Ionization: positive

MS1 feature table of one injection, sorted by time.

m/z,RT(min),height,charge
425.366,15.00,3.7e1,-
407.336,15.00,3.2e1,-
478.430,15.01,7.7e1,-
518.467,15.01,6.5e1,-
566.552,15.01,6.4e1,-
560.501,15.01,5.6e1,-
544.477,15.01,4.8e1,-
473.353,15.01,4.3e1,-
565.531,15.01,3.4e1,-
371.270,15.01,3.2e1,-
419.339,15.02,9.3e1,-
507.461,15.02,5.8e1,-
462.387,15.02,4.5e1,-
435.361,15.02,4.2e1,-
411.355,15.02,4.0e1,-
674.646,15.02,3.0e1,-
452.396,15.03,8.8e1,-
556.454,15.03,5.7e1,-
501.394,15.03,5.5e1,-
421.341,15.03,5.5e1,-
586.463,15.03,5.3e1,-
453.409,15.03,4.7e1,-
540.532,15.03,4.6e1,-
588.541,15.03,4.4e1,-
411.363,15.03,4.2e1,-
461.368,15.03,3.9e1,-
581.548,15.03,3.3e1,-
526.424,15.03,9.7e1,-
512.402,15.03,6.6e1,-
585.479,15.03,4.3e1,-
557.467,15.03,3.9e1,-
577.538,15.03,3.6e1,-
397.335,15.03,3.2e1,-
562.524,15.04,5.9e1,-
493.443,15.04,5.8e1,-
590.541,15.04,5.6e1,-
407.328,15.04,3.5e1,-
412.371,15.04,3.3e1,-
528.411,15.05,1.2e2,-
410.342,15.05,8.0e1,-
546.487,15.05,6.4e1,-
536.500,15.05,6.1e1,-
584.471,15.05,5.8e1,-
470.463,15.05,4.7e1,-
662.636,15.05,3.7e1,-
570.453,15.06,1.2e2,-
481.444,15.06,5.9e1,-
396.331,15.06,5.9e1,-
620.606,15.06,5.8e1,-
441.356,15.06,5.8e1,-
610.616,15.06,5.0e1,-
447.353,15.06,4.6e1,-
567.557,15.06,3.7e1,-
500.397,15.06,3.6e1,-
687.514,15.06,3.2e1,-
530.454,15.07,9.3e1,-
479.432,15.07,6.9e1,-
485.377,15.07,5.4e1,-
599.490,15.07,4.2e1,-
514.412,15.07,4.2e1,-
512.517,15.07,3.6e1,-
633.604,15.07,3.0e1,-
480.442,15.08,9.5e1,-
435.355,15.08,5.4e1,-
545.473,15.08,4.3e1,-
498.491,15.08,4.3e1,-
502.432,15.08,3.5e1,-
638.635,15.08,3.5e1,-
156.990,15.08,3.4e1,-
663.464,15.08,3.3e1,-
467.425,15.09,6.9e1,-
703.545,15.09,4.9e1,-
498.498,15.09,4.9e1,-
357.261,15.09,4.5e1,-
153.949,15.09,3.8e1,-
176.956,15.09,3.5e1,-
313.236,15.09,3.0e1,-
494.459,15.09,9.7e1,-
480.450,15.09,9.0e1,-
520.480,15.09,8.9e1,-
466.428,15.09,8.8e1,-
620.597,15.09,5.7e1,-
560.508,15.09,5.1e1,-
459.350,15.09,4.8e1,-
427.379,15.09,3.9e1,-
659.507,15.09,3.7e1,-
530.460,15.10,9.9e1,-
572.435,15.10,9.1e1,-
604.570,15.10,7.8e1,-
524.508,15.10,7.7e1,-
445.318,15.10,7.3e1,-
149.952,15.10,7.3e1,-
504.441,15.10,6.4e1,-
568.566,15.10,5.5e1,-
565.534,15.10,4.9e1,-
453.770,15.10,4.5e1,-
790.573,15.10,4.1e1,-
630.588,15.10,4.0e1,-
616.571,15.10,3.7e1,-
426.399,15.10,3.6e1,-
270.275,15.10,3.3e1,-
395.331,15.10,3.0e1,-
401.281,15.11,6.5e1,-
477.405,15.11,6.4e1,-
519.458,15.11,6.1e1,-
453.413,15.11,5.5e1,-
515.418,15.11,5.4e1,-
616.459,15.11,4.8e1,-
579.544,15.11,4.7e1,-
526.523,15.11,4.3e1,-
511.490,15.11,4.3e1,-
151.949,15.11,3.8e1,-
529.441,15.12,1.3e2,-
556.438,15.12,7.8e1,-
566.543,15.12,6.7e1,-
397.347,15.12,3.8e1,-
568.474,15.12,3.0e1,-
580.561,15.13,8.3e1,-
594.573,15.13,6.4e1,-
574.527,15.13,5.9e1,-
379.303,15.13,5.4e1,-
541.434,15.13,4.6e1,-
450.394,15.13,4.0e1,-
804.591,15.13,3.9e1,-
494.467,15.14,9.7e1,-
424.359,15.14,8.2e1,-
478.425,15.14,8.0e1,-
465.406,15.14,7.5e1,-
578.549,15.14,6.7e1,-
584.488,15.14,6.0e1,-
642.500,15.14,5.2e1,-
634.624,15.14,4.4e1,-
643.247,15.14,4.2e1,1
111.324,15.14,3.0e1,-
241.885,15.14,3.0e1,-
534.495,15.14,9.5e1,-
476.411,15.14,8.3e1,-
422.367,15.14,5.8e1,-
531.463,15.14,5.8e1,-
547.484,15.14,5.5e1,-
436.375,15.14,5.1e1,-
453.776,15.14,4.6e1,-
607.585,15.14,4.1e1,-
282.276,15.15,6.2e1,-
555.447,15.15,4.9e1,-
609.593,15.15,4.6e1,-
624.628,15.15,4.3e1,-
486.395,15.15,3.8e1,-
790.585,15.15,3.7e1,-
834.588,15.15,3.0e1,-
529.434,15.16,1.1e2,-
465.400,15.16,7.1e1,-
481.445,15.16,6.6e1,-
634.609,15.16,5.7e1,-
469.443,15.16,5.3e1,-
442.429,15.16,3.9e1,-
686.532,15.16,3.6e1,-
438.376,15.17,9.0e1,-
510.499,15.17,6.9e1,-
451.379,15.17,6.1e1,-
523.485,15.17,5.5e1,-
568.574,15.17,5.1e1,-
636.620,15.17,5.1e1,-
411.359,15.17,4.5e1,-
420.342,15.17,4.3e1,-
146.982,15.17,4.1e1,-
677.186,15.17,3.6e1,-
496.468,15.18,1.1e2,-
478.431,15.18,8.8e1,-
493.441,15.18,7.8e1,-
421.346,15.18,6.9e1,-
574.512,15.18,6.4e1,-
517.431,15.18,6.2e1,-
165.988,15.18,5.7e1,-
474.384,15.18,4.3e1,-
559.488,15.18,3.5e1,-
182.961,15.19,1.3e2,-
468.443,15.19,1.0e2,-
658.506,15.19,9.5e1,-
115.965,15.19,8.3e1,-
495.452,15.19,7.7e1,-
479.422,15.19,7.6e1,-
464.410,15.19,6.5e1,-
437.369,15.19,6.0e1,-
245.877,15.19,5.8e1,-
513.408,15.19,5.7e1,-
494.809,15.19,5.5e1,-
391.296,15.19,5.3e1,-
703.542,15.19,4.7e1,-
619.434,15.19,4.1e1,-
291.249,15.19,3.4e1,-
302.894,15.19,3.4e1,-
496.456,15.20,1.2e2,-
596.601,15.20,6.4e1,-
660.630,15.20,4.9e1,-
555.461,15.20,4.8e1,-
457.341,15.20,4.3e1,-
565.547,15.20,3.6e1,-
434.361,15.20,3.3e1,-
446.337,15.20,3.2e1,-
526.430,15.20,1.2e2,-
572.454,15.20,1.1e2,-
552.535,15.20,8.9e1,-
504.447,15.20,7.9e1,-
546.490,15.20,7.5e1,-
401.284,15.20,7.3e1,1
535.495,15.20,6.7e1,-
624.615,15.20,5.1e1,-
664.654,15.20,4.7e1,-
383.215,15.20,4.1e1,-
455.428,15.20,3.9e1,-
774.568,15.20,3.2e1,-
475.399,15.21,1.4e2,-
424.364,15.21,9.2e1,-
542.437,15.21,8.4e1,-
518.457,15.21,7.6e1,-
335.272,15.21,6.9e1,-
672.527,15.21,6.0e1,-
502.420,15.21,5.8e1,-
656.560,15.21,4.7e1,-
579.552,15.21,4.6e1,-
568.468,15.21,4.1e1,-
156.992,15.21,4.1e1,-
114.015,15.21,3.6e1,-
112.517,15.22,1.1e2,-
550.525,15.22,8.5e1,-
423.341,15.22,7.7e1,-
540.538,15.22,6.8e1,-
582.587,15.22,5.5e1,1
427.378,15.22,5.4e1,-
497.479,15.22,5.1e1,-
514.438,15.22,4.6e1,-
525.509,15.22,4.2e1,-
662.647,15.22,3.9e1,-
448.363,15.22,3.3e1,-
482.457,15.23,1.2e2,-
223.986,15.23,8.8e1,-
505.439,15.23,7.5e1,-
524.507,15.23,7.1e1,-
602.545,15.23,6.4e1,-
648.630,15.23,5.3e1,-
533.369,15.23,3.9e1,-
431.328,15.23,3.9e1,-
676.667,15.23,3.1e1,-
584.488,15.24,7.5e1,-
571.452,15.24,6.7e1,-
425.363,15.24,5.0e1,-
674.652,15.24,3.7e1,-
395.328,15.24,3.2e1,-
491.425,15.25,7.5e1,-
459.345,15.25,6.8e1,-
632.596,15.25,6.7e1,-
282.275,15.25,5.3e1,-
644.603,15.25,4.9e1,-
407.322,15.25,3.6e1,-
486.384,15.25,3.3e1,-
548.499,15.25,1.3e2,-
519.455,15.25,8.4e1,-
746.556,15.25,7.1e1,-
142.990,15.25,6.9e1,-
473.363,15.25,6.4e1,-
379.298,15.25,5.8e1,-
286.902,15.25,4.9e1,-
383.208,15.25,4.8e1,-
591.560,15.25,4.4e1,-
172.985,15.25,3.7e1,-
381.199,15.25,3.6e1,-
151.952,15.25,3.4e1,-
153.954,15.25,3.4e1,-
707.499,15.25,3.3e1,-
530.453,15.26,8.3e1,-
517.437,15.26,6.3e1,-
554.442,15.26,6.0e1,-
291.254,15.26,3.4e1,-
541.549,15.26,3.4e1,-
243.882,15.27,1.3e2,1
494.460,15.27,1.2e2,-
606.587,15.27,8.5e1,-
564.539,15.27,7.8e1,-
620.603,15.27,7.5e1,-
421.339,15.27,7.0e1,-
716.544,15.27,6.2e1,-
533.481,15.27,5.5e1,-
448.374,15.27,5.0e1,-
510.388,15.27,4.5e1,-
256.913,15.27,4.4e1,-
589.541,15.27,3.9e1,-
313.901,15.27,3.6e1,-
523.483,15.28,7.8e1,-
401.280,15.28,6.8e1,-
602.554,15.28,6.0e1,-
484.479,15.28,5.6e1,-
500.408,15.28,3.8e1,-
117.959,15.28,3.8e1,-
623.628,15.28,3.7e1,-
553.429,15.28,3.3e1,-
113.015,15.29,1.1e2,-
467.429,15.29,6.5e1,-
616.564,15.29,5.5e1,-
541.433,15.29,4.8e1,-
621.594,15.29,4.5e1,-
553.543,15.29,4.5e1,-
466.421,15.30,9.4e1,-
622.616,15.30,8.5e1,-
423.346,15.30,8.4e1,-
504.441,15.30,7.9e1,-
491.418,15.30,7.8e1,-
478.426,15.30,7.4e1,-
515.421,15.30,6.7e1,-
165.991,15.30,6.4e1,-
471.356,15.30,3.8e1,-
426.390,15.30,3.6e1,-
747.567,15.30,3.2e1,-
520.477,15.31,1.2e2,-
223.988,15.31,9.5e1,-
518.464,15.31,9.4e1,-
100.011,15.31,8.5e1,-
574.512,15.31,7.6e1,-
516.438,15.31,6.0e1,-
111.278,15.31,4.7e1,-
533.364,15.31,4.1e1,-
688.660,15.31,3.1e1,-
480.446,15.31,1.2e2,-
658.504,15.31,9.3e1,-
588.537,15.31,7.4e1,-
618.587,15.31,7.3e1,-
463.392,15.31,7.0e1,-
245.880,15.31,6.8e1,-
494.804,15.31,6.2e1,-
636.631,15.31,5.8e1,-
453.776,15.31,5.7e1,-
415.303,15.31,4.5e1,-
568.188,15.31,3.9e1,-
678.241,15.31,3.7e1,-
454.387,15.32,1.3e2,-
496.470,15.32,1.3e2,-
580.567,15.32,9.0e1,-
447.359,15.32,6.2e1,-
650.642,15.32,5.0e1,-
603.549,15.32,4.1e1,-
151.949,15.32,3.8e1,-
282.278,15.32,3.6e1,-
717.554,15.32,3.2e1,-
677.655,15.32,2.9e1,-
521.474,15.33,8.5e1,-
481.439,15.33,8.2e1,-
490.428,15.33,6.6e1,-
596.591,15.33,6.4e1,-
672.529,15.33,5.6e1,-
499.398,15.33,5.5e1,-
555.450,15.33,5.0e1,-
790.578,15.33,4.4e1,1
664.651,15.33,4.2e1,-
156.987,15.33,3.9e1,-
420.350,15.33,3.7e1,-
351.265,15.33,3.7e1,-
531.443,15.34,9.1e1,-
594.270,15.34,9.1e1,-
556.455,15.34,8.5e1,-
503.421,15.34,7.1e1,-
357.263,15.34,6.1e1,-
456.450,15.34,5.7e1,-
145.953,15.34,5.4e1,-
572.521,15.34,4.5e1,-
501.407,15.35,7.1e1,-
662.633,15.35,6.3e1,-
469.444,15.35,6.0e1,-
439.394,15.35,5.9e1,-
165.988,15.35,5.9e1,-
483.466,15.35,5.3e1,-
575.527,15.35,4.8e1,-
273.162,15.35,4.3e1,-
313.238,15.35,4.2e1,-
554.179,15.35,3.6e1,-
338.336,15.35,3.2e1,-
372.099,15.35,3.1e1,-
572.436,15.36,1.0e2,-
535.487,15.36,7.5e1,-
615.501,15.36,6.9e1,-
610.617,15.36,6.3e1,-
545.464,15.36,6.2e1,-
409.348,15.36,5.0e1,-
117.961,15.36,3.8e1,-
244.887,15.36,3.3e1,-
354.290,15.36,3.2e1,-
592.569,15.36,9.9e1,-
554.447,15.36,7.3e1,-
513.403,15.36,5.9e1,-
554.170,15.36,4.8e1,-
663.461,15.36,4.0e1,-
590.555,15.37,9.3e1,1
470.460,15.37,8.2e1,-
489.407,15.37,6.9e1,-
585.480,15.37,6.0e1,-
760.576,15.37,4.5e1,-
715.495,15.37,3.8e1,-
688.506,15.37,3.2e1,-
186.980,15.38,1.2e2,-
438.378,15.38,9.7e1,-
493.438,15.38,9.4e1,-
